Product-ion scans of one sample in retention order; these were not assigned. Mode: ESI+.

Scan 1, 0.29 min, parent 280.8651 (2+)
80.9485(100)
82.9456(49)
104.9927(16)

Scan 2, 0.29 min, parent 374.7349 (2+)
80.9486(100)
82.9456(50)
128.9538(19)
138.9065(16)
140.9035(19)
196.8648(7)
198.8622(19)
200.8582(8)
256.8206(4)

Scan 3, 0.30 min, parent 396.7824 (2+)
80.9486(100)
82.9456(24)
104.9928(12)
138.9064(10)
196.8655(7)
198.8625(11)
220.9093(14)
222.9066(8)

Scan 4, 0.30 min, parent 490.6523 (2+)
80.9486(100)
82.9456(17)
104.9927(95)
128.9536(40)
138.9066(13)
140.9032(9)
162.9510(7)
186.9954(69)
196.8648(13)
198.8619(21)
244.9542(40)
254.8239(6)
256.8205(15)
268.9979(22)

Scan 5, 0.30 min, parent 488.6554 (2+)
62.9825(6)
80.9485(100)
82.9455(15)
96.9225(4)
128.9536(5)
135.0032(11)
138.9064(23)
140.9035(6)
149.0184(5)
150.9770(5)
196.8651(30)
198.8617(19)
254.8235(17)
256.8203(16)

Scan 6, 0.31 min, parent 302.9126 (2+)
80.9485(100)
104.9927(45)
128.9537(41)

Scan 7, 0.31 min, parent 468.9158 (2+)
62.9826(5)
80.9485(51)
82.9456(52)
104.9927(100)
128.9536(46)
162.9509(6)
164.9481(7)
186.9952(38)
222.9058(8)
244.9541(36)
246.9507(31)
268.9976(8)

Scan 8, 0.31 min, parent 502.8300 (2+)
80.9485(100)
82.9456(36)
104.9927(82)
128.9537(49)
162.9512(10)
186.9951(20)
198.8622(4)
220.9103(17)
222.9071(16)
244.9539(37)
246.9511(8)

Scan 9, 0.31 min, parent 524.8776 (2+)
80.9485(100)
104.9927(92)
128.9537(63)
162.9511(17)
186.9956(41)
220.9099(21)
244.9539(88)
268.9144(4)
268.9974(6)

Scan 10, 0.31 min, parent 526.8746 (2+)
80.9485(67)
82.9456(35)
96.9224(5)
104.9927(100)
128.9536(77)
162.9513(10)
164.9479(4)
186.9955(39)
220.9094(7)
222.9064(13)
244.9542(56)
246.9509(26)
268.9980(11)

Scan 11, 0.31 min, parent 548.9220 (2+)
80.9486(88)
82.9455(7)
104.9927(100)
128.9537(72)
162.9510(13)
186.9953(70)
196.8652(5)
198.8626(6)
220.9094(5)
244.9539(98)
256.8205(4)
268.9165(4)
268.9972(25)

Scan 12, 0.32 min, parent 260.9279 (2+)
62.9826(38)
80.9485(11)
82.9456(16)
96.9223(100)
120.9663(5)

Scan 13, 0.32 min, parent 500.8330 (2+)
80.9485(100)
104.9928(59)
128.9536(49)
135.0034(5)
162.9515(7)
186.9949(20)
196.8662(6)
220.9098(23)
244.9539(38)
278.8674(5)

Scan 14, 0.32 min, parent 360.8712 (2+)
62.9825(5)
80.9486(100)
104.9927(54)
128.9539(14)
162.9509(7)
186.9956(6)
220.9104(4)
244.9544(5)

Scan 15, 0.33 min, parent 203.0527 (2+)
62.9826(53)
80.9486(3)
82.9455(2)
203.0526(100)

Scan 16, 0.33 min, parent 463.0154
62.9827(15)
80.9486(5)
91.0581(10)
98.9196(11)
104.9928(14)
128.9537(27)
135.0030(100)
144.9276(5)
180.8965(4)
186.9956(7)
217.0069(6)
225.0425(6)
289.2610(5)
299.0612(15)

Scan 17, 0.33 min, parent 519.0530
62.9826(6)
80.9487(12)
96.9223(22)
98.9197(11)
104.9933(7)
128.9534(28)
144.9272(8)
191.0403(100)
191.0769(11)
213.0221(9)
231.0098(6)
231.0326(9)
295.0242(20)
324.3528(5)

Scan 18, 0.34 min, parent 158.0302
62.9827(16)
82.0725(13)
83.0774(12)
105.9308(13)
140.1073(25)
158.0300(100)

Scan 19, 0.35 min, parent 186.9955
104.9927(100)

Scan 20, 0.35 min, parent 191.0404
62.9826(3)
167.0554(2)
173.0298(14)
191.0402(100)

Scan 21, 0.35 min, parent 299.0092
135.0029(100)

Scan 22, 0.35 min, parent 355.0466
62.9826(7)
191.0403(100)
191.0765(16)
231.0329(4)

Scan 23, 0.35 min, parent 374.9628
128.9537(100)

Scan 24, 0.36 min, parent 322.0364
158.0301(100)
240.0335(6)
299.0614(5)

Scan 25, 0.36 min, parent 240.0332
80.9485(7)
82.9456(5)
158.0301(100)

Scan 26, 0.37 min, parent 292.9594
128.9536(100)

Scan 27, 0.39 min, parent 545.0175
80.9485(11)
104.9928(26)
128.9535(78)
135.0030(100)
144.9265(9)
166.9630(8)
182.0473(9)
186.9953(16)
278.8722(9)
350.8752(12)
366.1697(12)
442.0275(12)

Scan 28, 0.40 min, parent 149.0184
62.9826(100)

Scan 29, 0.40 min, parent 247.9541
82.9456(89)
104.9926(100)
105.9958(42)
199.9477(8)
225.0429(49)

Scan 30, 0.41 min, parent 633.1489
64.0211(11)
80.9486(20)
104.9929(45)
128.9538(100)
186.9950(25)
244.9534(21)
246.9505(30)
268.9984(25)
305.1263(14)
312.1655(15)
331.3693(13)
470.0885(14)
633.1465(41)

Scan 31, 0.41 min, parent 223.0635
62.9825(3)
80.9485(71)
82.9456(69)
91.0581(7)
104.9927(19)
207.0319(15)
209.0101(5)
223.0636(100)

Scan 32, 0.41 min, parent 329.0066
78.9563(7)
82.9456(6)
104.9927(100)
128.9538(30)
186.9953(4)
247.0036(15)

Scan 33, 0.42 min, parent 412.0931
54.0028(14)
62.0169(14)
104.9928(100)
128.9538(28)
174.8073(18)
244.0314(17)
248.0052(46)
336.1743(24)
412.0943(31)

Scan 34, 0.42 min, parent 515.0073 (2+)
104.9927(80)
128.9536(25)
186.9953(100)
268.9983(46)

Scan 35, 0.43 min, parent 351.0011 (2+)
104.9927(100)
128.9536(27)
186.9953(48)

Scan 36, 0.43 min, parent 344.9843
62.9825(15)
104.9928(100)
128.9536(21)
144.9842(6)
181.0077(5)
262.9823(25)

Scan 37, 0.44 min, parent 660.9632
88.0168(49)
128.9535(100)
187.9880(48)
268.9992(60)
351.0371(52)
406.9801(60)
570.1704(63)

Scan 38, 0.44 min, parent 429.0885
64.0105(62)
64.9672(62)
66.2445(69)
92.1558(92)
224.8823(100)
254.6516(85)

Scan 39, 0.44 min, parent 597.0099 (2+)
104.9927(72)
128.9537(23)
186.9953(100)
268.9983(60)
292.9587(5)

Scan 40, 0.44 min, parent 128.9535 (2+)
62.9826(20)
128.9536(100)

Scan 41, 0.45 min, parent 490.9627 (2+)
53.9553(5)
63.5002(5)
67.5949(5)
80.9485(57)
104.9927(100)
128.9536(62)
162.9514(7)
186.9952(100)
244.9543(42)
268.9981(24)
284.9404(6)
356.9677(6)
358.7191(6)
382.1332(6)

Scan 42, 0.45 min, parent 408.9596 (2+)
80.9486(58)
104.9927(100)
128.9536(32)
144.2711(5)
162.9511(6)
166.1775(4)
186.9952(44)
244.9536(11)
248.8785(4)
363.5966(4)
427.6802(4)

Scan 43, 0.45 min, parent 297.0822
73.9634(18)
126.0603(20)
129.0231(25)
137.0606(22)
170.9685(25)
281.0528(31)
283.0298(100)
285.1510(24)

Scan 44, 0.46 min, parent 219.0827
54.0208(6)
78.9563(9)
121.0094(7)
134.9973(11)
136.9404(10)
159.0508(35)
177.0608(25)
194.8181(7)
211.2086(7)
219.0829(100)

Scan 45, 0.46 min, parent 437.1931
303.1205(1)
437.1932(100)

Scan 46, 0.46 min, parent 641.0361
62.9827(88)
63.0305(32)
73.0452(35)
104.9926(71)
144.9846(66)
186.9949(86)
226.9876(100)
231.0507(42)
268.9991(66)
325.7379(40)
392.9072(39)

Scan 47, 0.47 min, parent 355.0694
55.0643(21)
73.0474(28)
91.0578(100)
147.1272(24)
191.0402(67)
191.0766(50)
285.0103(77)
331.2849(31)
355.0703(31)

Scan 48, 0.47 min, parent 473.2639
59.0613(100)

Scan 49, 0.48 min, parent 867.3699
128.9538(4)
292.9586(5)
453.1668(100)

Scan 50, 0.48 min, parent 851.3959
437.1931(100)

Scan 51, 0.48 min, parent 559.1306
62.9826(46)
74.9374(12)
94.0180(12)
94.9413(14)
104.9926(17)
108.0863(12)
117.1137(14)
144.9846(22)
186.9954(32)
226.9881(52)
232.9097(17)
559.1309(100)

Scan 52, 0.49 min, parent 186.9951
104.9927(100)

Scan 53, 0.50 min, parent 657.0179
104.9928(88)
128.9538(39)
186.9955(76)
213.7667(30)
247.0040(100)
300.2816(35)
329.0070(70)

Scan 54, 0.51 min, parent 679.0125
104.9927(40)
128.9537(8)
184.0298(5)
186.9953(70)
264.1449(5)
268.9982(100)
392.7468(6)
405.3109(6)

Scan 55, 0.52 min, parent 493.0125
88.0570(5)
101.9921(5)
104.9928(100)
112.1311(5)
128.9533(7)
186.9954(29)
247.0036(58)
250.2317(5)
302.1917(6)
329.0084(7)
387.1427(6)

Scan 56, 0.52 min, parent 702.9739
62.9352(17)
128.9536(100)
292.9590(58)
354.7919(19)
493.5157(20)

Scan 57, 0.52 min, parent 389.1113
60.5497(32)
90.1587(34)
93.6635(33)
101.1802(31)
104.9930(100)
107.5853(36)
114.5431(31)
160.3546(40)
223.0627(42)

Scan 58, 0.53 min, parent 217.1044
73.2602(8)
97.0704(10)
123.8760(10)
139.1884(9)
162.3627(10)
180.7709(10)
183.6381(10)
217.1047(100)

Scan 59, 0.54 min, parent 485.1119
50.6495(8)
53.8805(10)
57.3192(10)
65.1029(10)
89.3016(10)
94.1315(10)
384.0580(15)
485.1116(100)

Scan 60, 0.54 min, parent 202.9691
62.9827(22)
101.0089(5)
119.0191(100)
120.9663(11)
137.0294(79)
161.0422(5)
161.0662(24)
179.0767(32)

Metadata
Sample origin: Homo sapiens
Instrument: Thermo Scientific Q Exactive Orbitrap
Method: lipidomics positive mode
Treatment: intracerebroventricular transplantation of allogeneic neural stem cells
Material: cerebrospinal fluid
Clinical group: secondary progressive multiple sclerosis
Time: run-in end (before transplantation)
Sample: time group: REND
Project: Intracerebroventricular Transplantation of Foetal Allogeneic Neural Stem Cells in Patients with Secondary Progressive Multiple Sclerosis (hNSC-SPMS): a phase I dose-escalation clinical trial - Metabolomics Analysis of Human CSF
